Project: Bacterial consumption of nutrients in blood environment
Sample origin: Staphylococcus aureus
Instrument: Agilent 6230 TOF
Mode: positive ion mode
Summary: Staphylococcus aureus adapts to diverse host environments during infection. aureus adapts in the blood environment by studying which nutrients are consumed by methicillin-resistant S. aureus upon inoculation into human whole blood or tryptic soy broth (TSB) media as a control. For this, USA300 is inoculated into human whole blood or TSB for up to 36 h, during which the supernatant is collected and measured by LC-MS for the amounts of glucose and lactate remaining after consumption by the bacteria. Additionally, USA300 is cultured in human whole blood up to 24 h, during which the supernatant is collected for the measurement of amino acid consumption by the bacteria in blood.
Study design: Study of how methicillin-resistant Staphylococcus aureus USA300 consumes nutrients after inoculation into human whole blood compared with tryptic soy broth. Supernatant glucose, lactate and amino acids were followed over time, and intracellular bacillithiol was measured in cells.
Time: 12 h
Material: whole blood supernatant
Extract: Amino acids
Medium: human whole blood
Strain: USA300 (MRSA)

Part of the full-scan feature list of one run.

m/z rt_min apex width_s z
604.451 0.88 3.9e4 8 -
504.329 0.90 5.1e4 6 -
538.343 0.90 3.6e4 12 -
546.340 0.92 1.0e5 8 -
547.356 0.93 7.0e4 15 1
696.347 0.95 3.8e4 4 -
520.439 0.97 6.0e5 11 -
595.496 0.97 3.0e5 9 1
299.262 0.97 2.4e5 10 1
577.483 0.97 2.1e5 10 1
317.272 0.97 1.9e5 9 1
593.480 0.97 1.7e5 9 1
597.504 0.97 1.6e5 9 1
575.466 0.97 1.3e5 10 1
612.520 0.97 7.1e4 9 -
616.469 0.97 5.7e4 9 -
592.477 0.97 5.6e4 8 -
315.257 0.97 4.9e4 7 -
610.503 0.97 4.3e4 10 -
558.465 0.97 3.8e4 6 -
391.290 0.98 2.3e7 10 1
803.545 0.98 6.8e5 11 1
521.435 0.98 4.2e5 10 1
619.493 0.98 4.1e5 11 1
617.477 0.98 3.1e5 11 -
469.392 0.98 1.7e5 9 1
535.401 0.98 1.4e5 9 1
591.463 0.98 1.2e5 10 -
579.496 0.98 1.2e5 9 1
519.404 0.98 1.2e5 8 -
539.432 0.98 1.1e5 9 1
537.417 0.98 1.0e5 8 1
281.251 0.98 1.0e5 11 -
467.376 0.98 9.1e4 9 1
473.331 0.98 7.6e4 9 1
517.387 0.98 7.5e4 8 -
465.366 0.98 7.4e4 9 1
559.471 0.98 6.9e4 10 -
443.404 0.98 6.7e4 8 -
589.449 0.98 6.1e4 11 1
561.479 0.98 6.1e4 4 -
495.405 0.98 5.6e4 8 -
509.391 0.98 4.8e4 10 -
261.149 0.98 4.5e4 9 -
565.443 0.98 4.3e4 9 1
172.122 0.98 4.2e4 8 -
547.430 0.98 4.2e4 8 1
459.343 0.98 3.9e4 5 -
599.483 0.98 3.8e4 8 -
524.433 0.98 3.7e4 9 -
331.196 1.00 2.2e6 9 1
363.177 1.00 9.5e5 8 1
269.230 1.00 6.4e5 7 1
303.236 1.00 5.8e5 10 1
149.024 1.00 3.6e5 10 1
421.219 1.00 3.3e5 8 1
492.330 1.00 2.9e5 8 -
251.050 1.00 1.9e5 8 1
423.232 1.00 1.3e5 8 1
725.339 1.00 1.2e5 4 1
309.093 1.00 1.2e5 8 1
460.346 1.00 8.0e4 9 -
305.252 1.00 7.6e4 12 1
429.374 1.00 7.0e4 7 1
531.380 1.00 5.6e4 10 -
461.342 1.00 5.0e4 10 -
463.350 1.00 4.8e4 10 -
557.384 1.00 4.8e4 7 -
481.360 1.00 4.1e4 11 -
380.205 1.00 3.6e4 9 -
405.264 1.00 3.6e4 5 -
279.164 1.02 3.1e6 10 1
167.036 1.02 1.7e5 10 1
283.269 1.02 7.3e4 7 -
249.117 1.02 5.7e4 10 -
259.196 1.02 4.5e4 14 -
295.230 1.02 4.1e4 7 -
563.432 1.03 2.0e5 10 1
250.123 1.03 1.3e5 9 -
615.467 1.03 1.2e5 11 -
561.419 1.03 1.2e5 5 1
491.374 1.03 8.9e4 10 -
487.356 1.03 7.5e4 9 1
559.399 1.03 5.7e4 9 1
541.433 1.03 5.2e4 4 1
447.349 1.03 5.1e4 9 1
631.451 1.03 4.5e4 10 1
451.371 1.03 4.5e4 4 -
515.391 1.03 3.9e4 6 -
543.411 1.03 3.7e4 10 -
376.265 1.05 2.7e6 9 1
422.307 1.05 2.3e6 9 1
436.322 1.05 1.2e6 9 1
751.513 1.05 3.0e5 7 1
267.179 1.05 1.3e5 8 -
618.481 1.05 1.3e5 10 -
408.294 1.05 1.2e5 8 1
635.470 1.05 9.2e4 11 1
633.461 1.05 8.9e4 10 1
297.249 1.05 7.0e4 11 -
239.171 1.05 5.6e4 10 -
713.595 1.05 5.0e4 5 -
700.508 1.05 4.5e4 8 1
329.250 1.05 4.2e4 5 -
450.361 1.05 4.1e4 7 -
413.271 1.07 8.1e5 10 -
585.274 1.07 8.0e5 9 1
454.297 1.07 7.9e5 10 1
471.313 1.07 3.9e5 10 1
429.247 1.07 2.3e5 10 1
105.042 1.08 1.3e6 29 1
122.058 1.08 1.2e6 30 1
64.016 1.08 7.6e5 29 1
81.031 1.08 4.3e5 30 1
139.074 1.08 2.8e5 29 1
163.087 1.08 2.4e5 30 1
146.071 1.08 1.7e5 29 -
180.102 1.08 1.1e5 17 -
743.454 1.08 6.4e4 9 1
426.186 1.08 6.1e4 9 -
326.309 1.08 4.4e4 8 -
324.293 1.08 4.1e4 7 -
286.148 1.10 3.3e5 9 -
263.205 1.10 5.6e4 11 -
327.249 1.10 4.4e4 6 -
398.246 1.12 3.6e6 9 1
393.293 1.12 2.3e6 13 1
773.496 1.12 1.3e6 7 1
768.540 1.12 1.9e5 4 1
789.472 1.12 1.7e5 5 1
449.355 1.12 1.6e5 10 -
421.324 1.12 1.4e5 8 -
139.111 1.12 1.4e5 8 -
471.109 1.12 1.2e5 17 -
415.222 1.12 1.1e5 6 1
223.086 1.12 8.7e4 3 -
473.108 1.12 8.2e4 16 -
199.179 1.12 7.2e4 26 -
197.157 1.12 5.7e4 5 -
269.128 1.12 4.7e4 5 -
351.222 1.12 4.4e4 10 -
202.146 1.12 3.8e4 9 -
505.416 1.13 3.4e6 6 1
497.351 1.13 6.2e4 6 -
355.285 1.13 4.5e4 14 -
396.324 1.13 4.1e4 6 -
463.241 1.13 4.0e4 4 -
217.184 1.13 3.8e4 12 -
353.228 1.15 2.5e5 18 1
404.210 1.15 2.2e5 10 -
369.356 1.15 1.5e5 15 1
425.146 1.15 9.3e4 4 -
249.209 1.15 9.2e4 8 -
228.199 1.15 9.1e4 11 -
307.252 1.15 7.5e4 10 -
183.151 1.15 7.1e4 4 -
387.189 1.15 6.8e4 6 1
206.087 1.15 5.9e4 6 -
405.221 1.15 5.6e4 4 -
349.265 1.15 4.1e4 7 -
450.327 1.17 2.4e5 4 1
584.266 1.17 1.6e5 5 -
415.047 1.17 1.1e5 18 -
432.312 1.17 9.6e4 4 1
357.279 1.17 7.0e4 5 -
417.044 1.17 6.6e4 18 1
294.212 1.17 3.8e4 46 -
593.337 1.18 2.1e5 5 1
317.139 1.18 1.9e5 7 -
595.352 1.18 1.8e5 7 1
260.042 1.18 1.3e5 5 -
339.123 1.18 1.2e5 9 -
369.232 1.18 4.4e4 12 -
180.103 1.20 1.1e5 18 -
371.245 1.20 8.2e4 7 -
229.141 1.20 6.9e4 9 -
415.300 1.20 6.5e4 5 -
617.333 1.20 3.8e4 9 1
192.072 1.20 3.7e4 4 -
122.094 1.22 7.4e5 31 1
295.291 1.22 4.0e5 4 -
178.126 1.22 8.1e4 25 -
287.227 1.22 5.4e4 9 -
516.248 1.23 2.6e5 6 1
271.192 1.23 1.0e5 8 -
186.061 1.23 6.2e4 14 -
113.097 1.23 6.0e4 12 -
166.092 1.23 3.9e4 5 -
208.103 1.23 3.7e4 4 -
792.606 1.25 1.0e5 20 1
127.112 1.25 6.3e4 13 -
144.983 1.25 3.6e4 7 -
440.135 1.27 2.8e5 5 1
152.072 1.27 1.6e5 9 -
418.158 1.27 1.2e5 6 -
456.109 1.27 1.2e5 9 1
371.147 1.27 1.1e5 9 -
145.123 1.27 8.1e4 12 -
174.116 1.27 8.1e4 8 -
472.308 1.27 6.6e4 5 -
